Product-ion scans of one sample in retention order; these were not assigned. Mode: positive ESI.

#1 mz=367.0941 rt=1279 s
	(123.087, 11)
	(149.035, 7)
	(208.132, 5)
	(225.146, 5)
	(237.133, 8)
	(245.268, 5)
	(267.314, 7)
	(289.303, 6)
	(307.326, 16)
	(309.045, 78)
	(311.277, 10)
	(321.354, 8)
	(331.318, 10)
	(339.282, 13)
	(340.111, 25)
	(348.386, 12)
	(349.305, 100)
	(350.293, 9)

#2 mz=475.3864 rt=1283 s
	(239.221, 14)
	(328.797, 6)
	(333.026, 6)
	(363.319, 45)
	(364.357, 7)
	(376.353, 17)
	(387.290, 9)
	(390.478, 15)
	(401.307, 7)
	(415.289, 23)
	(417.380, 15)
	(419.374, 95)
	(429.435, 11)
	(431.441, 8)
	(435.022, 7)
	(457.458, 100)
	(459.400, 20)
	(460.449, 10)

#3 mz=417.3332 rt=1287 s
	(223.221, 7)
	(273.270, 5)
	(336.407, 21)
	(354.432, 100)
	(361.331, 10)
	(399.455, 24)

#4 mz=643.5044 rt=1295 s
	(140.107, 8)
	(377.254, 23)
	(445.316, 100)
	(475.321, 6)
	(489.379, 47)
	(501.379, 7)
	(531.376, 52)
	(557.440, 27)
	(643.503, 68)

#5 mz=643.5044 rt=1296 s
	(378.305, 5)
	(445.393, 18)
	(475.443, 8)
	(501.492, 7)
	(531.400, 100)
	(557.513, 19)
	(613.547, 5)
	(625.456, 7)
	(626.394, 7)

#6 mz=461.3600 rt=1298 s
	(135.082, 6)
	(137.066, 7)
	(138.073, 6)
	(162.015, 7)
	(346.299, 7)
	(348.285, 12)
	(363.158, 7)
	(369.298, 9)
	(383.882, 7)
	(417.238, 11)
	(418.242, 86)
	(461.364, 100)

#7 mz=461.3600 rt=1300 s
	(348.405, 12)
	(349.211, 9)
	(374.336, 13)
	(376.346, 13)
	(387.373, 6)
	(400.371, 10)
	(401.333, 20)
	(403.307, 7)
	(405.288, 15)
	(415.322, 7)
	(416.422, 8)
	(417.335, 15)
	(418.369, 70)
	(419.369, 7)
	(425.302, 15)
	(443.379, 100)
	(444.416, 27)
	(452.783, 17)

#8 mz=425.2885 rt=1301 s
	(226.133, 5)
	(231.174, 4)
	(291.234, 6)
	(293.321, 4)
	(296.217, 7)
	(313.233, 9)
	(322.380, 14)
	(347.264, 5)
	(365.360, 33)
	(366.441, 9)
	(367.242, 5)
	(389.407, 6)
	(406.739, 10)
	(407.466, 49)
	(408.406, 100)
	(414.156, 4)

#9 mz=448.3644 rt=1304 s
	(171.120, 100)
	(371.170, 24)
	(388.411, 7)
	(389.343, 5)
	(402.656, 12)
	(403.445, 72)
	(418.263, 4)
	(430.527, 24)
	(431.402, 15)
	(432.186, 13)
	(440.066, 7)

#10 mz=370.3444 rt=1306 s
	(106.094, 18)
	(247.186, 4)
	(293.190, 4)
	(352.355, 26)
	(353.281, 21)
	(355.115, 100)

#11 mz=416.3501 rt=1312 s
	(177.100, 9)
	(230.120, 9)
	(237.110, 22)
	(255.146, 17)
	(283.262, 9)
	(288.240, 11)
	(295.261, 8)
	(296.266, 7)
	(313.237, 9)
	(353.393, 15)
	(356.240, 17)
	(357.108, 10)
	(361.286, 10)
	(370.220, 8)
	(371.371, 22)
	(381.288, 7)
	(398.292, 47)
	(399.227, 100)

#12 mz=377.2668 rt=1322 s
	(89.009, 9)
	(123.079, 9)
	(133.023, 10)
	(151.097, 8)
	(177.207, 16)
	(195.170, 78)
	(263.295, 5)
	(271.311, 12)
	(279.315, 8)
	(289.299, 5)
	(316.990, 14)
	(318.092, 5)
	(319.215, 9)
	(321.296, 7)
	(341.376, 8)
	(345.282, 14)
	(359.329, 100)
	(360.364, 16)

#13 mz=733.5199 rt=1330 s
	(177.059, 7)
	(199.190, 7)
	(221.109, 10)
	(309.296, 9)
	(313.281, 9)
	(319.802, 10)
	(341.999, 14)
	(353.274, 8)
	(357.305, 10)
	(363.855, 8)
	(516.093, 8)
	(612.959, 26)
	(613.693, 11)
	(680.951, 7)
	(703.212, 17)
	(716.523, 9)
	(725.018, 100)
	(725.681, 37)

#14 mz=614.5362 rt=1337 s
	(140.136, 4)
	(415.328, 7)
	(460.421, 15)
	(475.456, 42)
	(501.475, 9)
	(502.479, 100)
	(503.550, 24)
	(596.794, 8)
	(597.653, 19)

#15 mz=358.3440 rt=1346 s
	(139.028, 47)
	(149.948, 48)
	(155.011, 45)
	(202.887, 53)
	(269.250, 99)
	(273.777, 44)
	(275.259, 58)
	(282.282, 69)
	(297.298, 100)
	(302.185, 61)
	(311.005, 47)
	(349.056, 41)

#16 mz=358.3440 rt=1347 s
	(101.998, 8)
	(151.999, 7)
	(190.204, 9)
	(198.250, 7)
	(233.174, 11)
	(269.195, 13)
	(270.247, 7)
	(282.291, 37)
	(287.041, 8)
	(299.307, 17)
	(316.906, 25)
	(320.858, 14)
	(323.395, 10)
	(326.258, 13)
	(330.038, 11)
	(331.254, 10)
	(340.376, 68)
	(341.361, 100)

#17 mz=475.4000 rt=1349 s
	(140.107, 3)
	(209.152, 15)
	(291.230, 3)
	(321.277, 26)
	(363.275, 47)
	(403.355, 5)
	(460.377, 8)
	(475.401, 100)

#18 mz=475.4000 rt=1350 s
	(209.091, 4)
	(321.306, 24)
	(363.335, 100)
	(364.416, 8)
	(403.415, 9)
	(419.239, 4)
	(457.451, 5)
	(460.444, 17)
	(461.513, 5)

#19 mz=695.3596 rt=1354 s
	(184.012, 22)
	(311.343, 20)
	(371.389, 12)
	(478.789, 14)
	(595.030, 25)
	(603.868, 14)
	(619.473, 48)
	(635.375, 15)
	(650.976, 44)
	(652.318, 12)
	(657.709, 11)
	(658.551, 16)
	(659.675, 12)
	(676.764, 34)
	(677.616, 45)
	(678.497, 50)
	(682.549, 18)
	(686.990, 100)

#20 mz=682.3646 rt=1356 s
	(337.024, 9)
	(393.087, 18)
	(469.118, 5)
	(525.181, 40)
	(581.244, 100)
	(637.307, 15)

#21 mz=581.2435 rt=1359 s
	(147.118, 4)
	(239.048, 6)
	(337.025, 28)
	(393.088, 43)
	(469.120, 22)
	(525.182, 100)
	(526.186, 7)
	(581.245, 99)

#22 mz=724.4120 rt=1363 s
	(383.100, 54)
	(530.545, 32)
	(615.929, 31)
	(625.834, 64)
	(626.707, 34)
	(637.391, 54)
	(640.462, 37)
	(642.634, 32)
	(657.367, 45)
	(662.157, 34)
	(664.573, 100)
	(675.614, 34)
	(689.765, 39)
	(690.772, 74)
	(706.696, 86)
	(707.615, 79)
	(710.128, 26)
	(716.607, 80)

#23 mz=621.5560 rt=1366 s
	(120.111, 5)
	(165.032, 9)
	(178.040, 5)
	(205.888, 4)
	(297.124, 10)
	(310.849, 4)
	(322.273, 36)
	(353.188, 100)
	(354.191, 18)
	(386.710, 4)
	(388.050, 5)
	(407.385, 11)
	(460.652, 4)
	(498.565, 5)
	(509.400, 6)
	(525.664, 5)
	(530.488, 4)
	(565.251, 24)

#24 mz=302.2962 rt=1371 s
	(201.088, 67)
	(219.188, 7)
	(246.307, 5)
	(284.280, 35)
	(285.285, 100)

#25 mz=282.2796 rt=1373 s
	(95.085, 1)
	(282.280, 100)

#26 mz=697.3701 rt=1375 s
	(110.079, 5)
	(142.041, 4)
	(203.797, 5)
	(308.743, 5)
	(396.371, 5)
	(531.388, 6)
	(570.205, 5)
	(577.527, 9)
	(581.243, 100)
	(599.493, 7)
	(611.925, 5)
	(617.669, 5)
	(630.173, 5)
	(637.306, 80)
	(651.580, 5)
	(659.292, 11)
	(674.353, 5)

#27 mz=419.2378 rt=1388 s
	(116.997, 33)
	(193.056, 20)
	(219.100, 7)
	(221.099, 49)
	(297.147, 100)
	(323.281, 4)
	(363.158, 6)
	(401.297, 10)

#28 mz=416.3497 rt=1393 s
	(128.954, 6)
	(146.864, 5)
	(241.275, 5)
	(251.078, 5)
	(272.749, 4)
	(283.263, 100)
	(296.258, 5)
	(297.279, 36)
	(326.974, 5)
	(327.965, 15)
	(328.966, 10)
	(344.976, 11)
	(345.977, 20)
	(346.974, 16)
	(385.250, 4)

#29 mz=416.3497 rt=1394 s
	(228.094, 9)
	(251.195, 9)
	(253.183, 9)
	(283.242, 100)
	(284.226, 16)
	(297.279, 29)
	(328.017, 10)
	(329.162, 16)
	(339.237, 15)
	(353.232, 8)
	(356.237, 18)
	(360.373, 8)
	(371.297, 12)
	(381.191, 13)
	(387.300, 7)
	(398.235, 56)
	(399.319, 58)
	(400.461, 11)

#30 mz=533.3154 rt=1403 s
	(291.256, 9)
	(339.346, 15)
	(419.412, 8)
	(421.323, 23)
	(449.110, 7)
	(460.522, 16)
	(465.448, 6)
	(471.467, 12)
	(473.295, 13)
	(475.258, 9)
	(488.356, 15)
	(489.410, 7)
	(497.497, 11)
	(501.454, 7)
	(515.516, 100)
	(516.477, 28)
	(524.910, 16)
	(526.112, 17)

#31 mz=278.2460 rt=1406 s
	(97.118, 10)
	(110.114, 11)
	(120.109, 28)
	(137.163, 14)
	(146.178, 39)
	(147.157, 63)
	(150.049, 20)
	(166.122, 11)
	(169.171, 13)
	(208.194, 56)
	(218.258, 57)
	(223.873, 8)
	(233.286, 7)
	(235.193, 40)
	(236.293, 47)
	(242.242, 17)
	(260.242, 88)
	(261.249, 100)

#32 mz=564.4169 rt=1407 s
	(480.389, 100)
	(481.473, 15)
	(508.415, 43)
	(509.509, 8)
	(546.564, 6)
	(547.387, 9)

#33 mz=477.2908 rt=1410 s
	(97.943, 6)
	(102.128, 100)
	(115.120, 5)
	(128.954, 13)
	(147.862, 6)
	(151.900, 6)
	(209.982, 6)
	(217.189, 6)
	(230.914, 6)
	(246.289, 5)
	(246.298, 5)
	(309.696, 6)
	(321.375, 6)
	(361.801, 8)
	(365.291, 8)
	(422.052, 6)

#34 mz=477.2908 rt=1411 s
	(102.036, 14)
	(224.960, 10)
	(241.203, 8)
	(285.263, 6)
	(319.335, 8)
	(357.210, 21)
	(365.316, 21)
	(371.368, 8)
	(389.406, 8)
	(403.177, 22)
	(417.450, 27)
	(419.300, 27)
	(421.422, 11)
	(435.206, 6)
	(441.456, 11)
	(459.426, 100)
	(460.313, 57)
	(468.990, 16)

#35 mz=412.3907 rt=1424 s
	(352.355, 100)
	(367.130, 6)
	(394.467, 27)
	(395.370, 12)

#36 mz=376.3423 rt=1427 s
	(83.064, 13)
	(85.092, 7)
	(95.021, 8)
	(107.104, 4)
	(111.022, 5)
	(113.029, 41)
	(125.094, 5)
	(130.985, 100)
	(254.273, 4)
	(293.254, 4)
	(317.018, 4)
	(341.400, 4)
	(358.437, 7)
	(359.349, 5)

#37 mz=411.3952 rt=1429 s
	(267.194, 9)
	(278.306, 8)
	(299.289, 8)
	(305.145, 11)
	(309.253, 19)
	(326.312, 10)
	(333.364, 9)
	(336.696, 10)
	(337.336, 16)
	(352.431, 25)
	(353.325, 15)
	(366.697, 17)
	(367.772, 19)
	(369.236, 12)
	(381.347, 9)
	(393.440, 100)
	(394.409, 63)
	(395.301, 9)

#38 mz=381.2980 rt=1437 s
	(113.020, 8)
	(126.963, 13)
	(277.201, 13)
	(291.302, 8)
	(307.258, 10)
	(323.329, 7)
	(335.384, 4)
	(339.174, 6)
	(363.335, 100)
	(364.281, 4)

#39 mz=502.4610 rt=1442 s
	(140.090, 5)
	(363.381, 37)
	(389.414, 6)
	(390.397, 100)
	(391.386, 5)
	(484.497, 4)
	(485.509, 10)

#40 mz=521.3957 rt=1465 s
	(283.314, 38)
	(295.161, 8)
	(372.265, 7)
	(406.288, 8)
	(419.244, 9)
	(423.347, 7)
	(445.380, 13)
	(447.401, 8)
	(460.295, 14)
	(461.322, 29)
	(463.321, 16)
	(464.305, 8)
	(466.395, 7)
	(477.412, 13)
	(485.516, 10)
	(503.439, 100)
	(504.433, 45)
	(512.856, 17)

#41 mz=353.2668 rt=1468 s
	(97.102, 15)
	(109.035, 53)
	(111.107, 24)
	(123.052, 52)
	(125.128, 16)
	(127.153, 13)
	(137.075, 43)
	(149.153, 14)
	(151.059, 87)
	(165.128, 34)
	(179.162, 25)
	(191.180, 38)
	(193.169, 67)
	(221.273, 12)
	(265.214, 9)
	(275.289, 18)
	(293.309, 26)
	(335.341, 100)

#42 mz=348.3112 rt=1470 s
	(93.075, 57)
	(117.965, 65)
	(125.949, 54)
	(126.892, 70)
	(134.093, 57)
	(134.874, 70)
	(151.096, 100)
	(176.051, 59)
	(218.969, 61)
	(280.062, 65)
	(301.365, 70)

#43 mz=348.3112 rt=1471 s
	(89.058, 10)
	(133.147, 25)
	(137.114, 10)
	(151.043, 100)
	(152.015, 67)
	(154.174, 29)
	(177.145, 11)
	(189.098, 9)
	(229.131, 11)
	(245.060, 9)
	(264.112, 9)
	(272.936, 11)
	(285.342, 21)
	(286.355, 37)
	(289.264, 9)
	(313.272, 12)
	(331.342, 24)
	(340.260, 11)

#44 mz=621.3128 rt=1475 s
	(532.100, 6)
	(565.315, 100)
	(566.439, 26)
	(603.547, 5)

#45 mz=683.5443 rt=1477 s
	(355.282, 15)
	(371.422, 14)
	(429.183, 100)
	(536.535, 17)
	(547.500, 42)
	(564.194, 13)
	(598.238, 18)
	(599.306, 37)
	(607.784, 19)
	(609.627, 34)
	(620.259, 13)
	(623.598, 20)
	(625.736, 39)
	(626.978, 24)
	(638.470, 23)
	(647.454, 22)
	(665.649, 54)
	(666.452, 56)

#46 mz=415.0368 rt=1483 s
	(240.113, 13)
	(271.182, 12)
	(298.266, 12)
	(311.294, 65)
	(312.389, 32)
	(327.019, 24)
	(337.377, 21)
	(341.290, 19)
	(351.392, 25)
	(354.411, 13)
	(355.349, 30)
	(357.294, 11)
	(359.269, 19)
	(368.742, 11)
	(379.180, 16)
	(380.380, 18)
	(383.414, 16)
	(397.397, 100)

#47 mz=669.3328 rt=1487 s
	(369.183, 37)
	(557.208, 19)
	(613.270, 100)
	(669.332, 76)

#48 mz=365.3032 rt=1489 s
	(82.995, 5)
	(97.063, 9)
	(109.106, 5)
	(123.085, 7)
	(137.125, 4)
	(165.140, 5)
	(179.165, 10)
	(203.209, 5)
	(223.200, 4)
	(243.178, 4)
	(247.207, 6)
	(253.230, 8)
	(291.281, 4)
	(307.356, 21)
	(309.316, 9)
	(319.326, 8)
	(347.340, 100)
	(348.347, 19)

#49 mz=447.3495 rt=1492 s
	(289.117, 9)
	(429.369, 14)
	(430.434, 6)
	(431.260, 10)
	(439.035, 100)

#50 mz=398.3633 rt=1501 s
	(309.279, 100)
	(398.364, 48)

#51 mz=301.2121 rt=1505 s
	(123.162, 13)
	(131.022, 19)
	(154.975, 8)
	(179.186, 7)
	(189.226, 20)
	(191.107, 14)
	(203.181, 15)
	(212.146, 8)
	(217.272, 13)
	(240.246, 43)
	(241.128, 9)
	(245.259, 20)
	(255.766, 12)
	(270.286, 8)
	(271.250, 7)
	(273.235, 11)
	(283.219, 100)
	(284.233, 19)

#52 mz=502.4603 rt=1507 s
	(140.091, 8)
	(242.216, 4)
	(341.318, 4)
	(363.377, 57)
	(364.391, 4)
	(377.299, 12)
	(389.434, 12)
	(390.375, 100)
	(391.417, 16)
	(397.406, 5)
	(413.468, 5)
	(415.289, 5)
	(417.251, 9)
	(442.306, 5)
	(443.300, 8)
	(457.414, 11)
	(484.497, 21)
	(485.478, 38)

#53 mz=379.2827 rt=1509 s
	(267.261, 6)
	(287.273, 7)
	(291.250, 5)
	(293.333, 5)
	(295.284, 5)
	(305.300, 4)
	(306.105, 7)
	(319.286, 35)
	(320.247, 5)
	(321.314, 7)
	(323.367, 10)
	(331.396, 4)
	(334.398, 76)
	(343.272, 11)
	(350.364, 6)
	(351.955, 10)
	(361.345, 100)
	(362.336, 27)

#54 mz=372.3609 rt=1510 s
	(98.096, 16)
	(283.264, 100)
	(315.232, 7)

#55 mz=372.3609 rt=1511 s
	(98.100, 16)
	(283.253, 100)
	(284.304, 5)
	(316.239, 5)
	(327.240, 7)
	(354.296, 13)
	(355.437, 20)
	(356.217, 40)
	(357.112, 8)

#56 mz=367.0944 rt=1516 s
	(95.101, 6)
	(109.121, 6)
	(123.037, 37)
	(137.056, 15)
	(151.123, 10)
	(165.140, 10)
	(181.130, 7)
	(205.188, 10)
	(207.254, 7)
	(247.233, 11)
	(293.323, 9)
	(307.242, 18)
	(309.014, 100)
	(311.258, 22)
	(331.396, 24)
	(340.158, 33)
	(348.380, 11)
	(349.402, 84)

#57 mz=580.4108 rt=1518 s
	(301.236, 18)
	(302.231, 7)
	(496.463, 100)
	(497.507, 5)
	(524.482, 26)
	(562.625, 4)

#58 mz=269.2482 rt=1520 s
	(123.073, 8)
	(153.091, 4)
	(163.168, 5)
	(167.140, 7)
	(169.105, 4)
	(177.194, 6)
	(193.200, 5)
	(210.157, 5)
	(211.249, 7)
	(223.241, 12)
	(233.222, 36)
	(237.266, 11)
	(251.209, 100)
	(252.205, 4)

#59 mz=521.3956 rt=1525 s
	(164.867, 9)
	(265.251, 6)
	(379.469, 6)
	(401.402, 11)
	(417.149, 9)
	(433.475, 19)
	(436.185, 14)
	(437.226, 7)
	(445.004, 7)
	(447.536, 11)
	(458.294, 13)
	(461.430, 49)
	(462.393, 19)
	(463.323, 15)
	(476.660, 9)
	(485.549, 8)
	(503.524, 100)
	(504.483, 36)

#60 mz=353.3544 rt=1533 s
	(109.123, 15)
	(137.176, 8)
	(151.132, 31)
	(179.149, 8)
	(191.080, 9)
	(193.152, 15)
	(211.216, 8)
	(221.171, 8)
	(233.133, 12)
	(241.249, 8)
	(275.345, 8)
	(279.282, 8)
	(293.334, 11)
	(294.352, 7)
	(295.194, 16)
	(309.362, 10)
	(317.292, 24)
	(335.320, 100)

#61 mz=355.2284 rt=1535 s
	(285.009, 8)
	(295.195, 100)
	(296.199, 5)
	(313.205, 49)
	(326.342, 7)
	(355.228, 49)

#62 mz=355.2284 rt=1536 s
	(211.201, 8)
	(267.273, 4)
	(295.223, 100)
	(296.273, 15)
	(299.187, 9)
	(313.226, 11)
	(337.348, 18)
	(338.383, 4)

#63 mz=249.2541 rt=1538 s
	(118.091, 43)
	(132.055, 100)
	(232.183, 7)

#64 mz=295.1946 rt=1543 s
	(109.141, 9)
	(111.133, 22)
	(123.062, 10)
	(125.083, 10)
	(137.130, 13)
	(151.153, 17)
	(154.910, 5)
	(182.966, 5)
	(195.204, 7)
	(221.224, 11)
	(225.179, 7)
	(235.194, 5)
	(249.214, 11)
	(251.239, 8)
	(253.228, 5)
	(259.242, 7)
	(277.235, 100)
	(278.240, 11)

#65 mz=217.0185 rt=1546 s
	(95.026, 18)
	(114.023, 11)
	(155.081, 33)
	(157.150, 100)
	(158.014, 25)
	(161.035, 6)
	(173.089, 92)
	(175.181, 18)
	(176.050, 4)
	(199.180, 88)

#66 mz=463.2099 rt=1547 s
	(195.083, 18)
	(233.239, 15)
	(235.208, 12)
	(241.286, 12)
	(251.279, 12)
	(293.354, 13)
	(376.369, 27)
	(378.194, 27)
	(387.285, 16)
	(390.108, 11)
	(403.281, 100)
	(405.471, 52)
	(406.425, 11)
	(418.435, 13)
	(419.431, 12)
	(427.377, 56)
	(428.432, 29)
	(446.361, 89)

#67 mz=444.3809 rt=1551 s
	(179.082, 9)
	(201.218, 9)
	(221.262, 10)
	(301.192, 14)
	(313.234, 10)
	(318.164, 17)
	(325.329, 95)
	(332.290, 10)
	(346.822, 9)
	(359.271, 33)
	(384.376, 35)
	(385.219, 10)
	(386.301, 14)
	(388.267, 13)
	(426.499, 100)
	(427.443, 93)
	(428.296, 23)
	(429.203, 41)

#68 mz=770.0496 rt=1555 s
	(177.123, 12)
	(221.147, 14)
	(333.741, 6)
	(355.950, 7)
	(466.221, 8)
	(591.525, 8)
	(628.849, 6)
	(634.712, 12)
	(640.810, 6)
	(693.595, 9)
	(708.550, 6)
	(710.639, 6)
	(711.870, 7)
	(739.297, 9)
	(751.616, 10)
	(752.627, 9)
	(761.290, 100)
	(762.273, 7)

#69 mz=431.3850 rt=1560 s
	(130.970, 5)
	(149.103, 5)
	(163.095, 11)
	(173.051, 31)
	(191.065, 9)
	(198.129, 6)
	(209.086, 13)
	(226.077, 9)
	(228.159, 21)
	(244.066, 100)
	(272.204, 6)
	(386.404, 5)

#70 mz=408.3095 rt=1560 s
	(109.100, 6)
	(123.117, 7)
	(136.072, 7)
	(164.105, 11)
	(170.950, 5)
	(178.121, 10)
	(200.832, 6)
	(221.175, 10)
	(248.162, 48)
	(249.117, 7)
	(249.166, 41)
	(250.179, 84)
	(266.173, 100)
	(267.177, 90)
	(268.178, 22)
	(277.798, 6)
	(390.300, 9)
	(408.312, 34)

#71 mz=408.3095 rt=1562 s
	(220.141, 19)
	(221.154, 95)
	(222.136, 16)
	(248.233, 6)
	(249.163, 32)
	(250.152, 100)
	(266.158, 74)
	(294.274, 7)
	(334.410, 7)
	(362.337, 75)
	(363.285, 29)
	(390.355, 6)
	(391.368, 6)
	(406.424, 6)

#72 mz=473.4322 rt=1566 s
	(195.112, 9)
	(244.203, 23)
	(277.165, 8)
	(280.283, 9)
	(301.010, 9)
	(347.294, 16)
	(355.047, 23)
	(360.340, 9)
	(391.371, 18)
	(413.324, 20)
	(415.417, 42)
	(416.381, 11)
	(417.321, 48)
	(431.467, 13)
	(441.478, 18)
	(455.452, 100)
	(456.415, 47)
	(465.368, 13)

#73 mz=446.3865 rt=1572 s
	(259.273, 6)
	(286.235, 6)
	(320.360, 10)
	(335.221, 11)
	(351.244, 7)
	(362.240, 9)
	(373.245, 12)
	(383.132, 12)
	(386.351, 6)
	(395.209, 11)
	(400.469, 8)
	(410.434, 10)
	(411.348, 16)
	(414.479, 6)
	(428.514, 67)
	(429.349, 74)
	(430.236, 100)
	(431.260, 10)

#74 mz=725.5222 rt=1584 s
	(221.231, 9)
	(356.163, 6)
	(377.864, 6)
	(444.052, 6)
	(532.039, 6)
	(536.941, 6)
	(591.203, 27)
	(627.719, 10)
	(640.762, 6)
	(642.046, 6)
	(649.387, 8)
	(664.299, 7)
	(666.680, 6)
	(673.713, 8)
	(681.100, 7)
	(707.675, 17)
	(708.530, 14)
	(717.262, 100)

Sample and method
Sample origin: Homo sapiens
MS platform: LTQ Orbitrap Velos
Study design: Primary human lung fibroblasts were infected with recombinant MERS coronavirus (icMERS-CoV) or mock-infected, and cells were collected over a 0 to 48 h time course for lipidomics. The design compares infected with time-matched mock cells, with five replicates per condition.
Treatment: icMERS-CoV infection
Method: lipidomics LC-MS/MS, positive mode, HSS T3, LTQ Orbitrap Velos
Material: primary lung fibroblasts
Time: 12 h
Study: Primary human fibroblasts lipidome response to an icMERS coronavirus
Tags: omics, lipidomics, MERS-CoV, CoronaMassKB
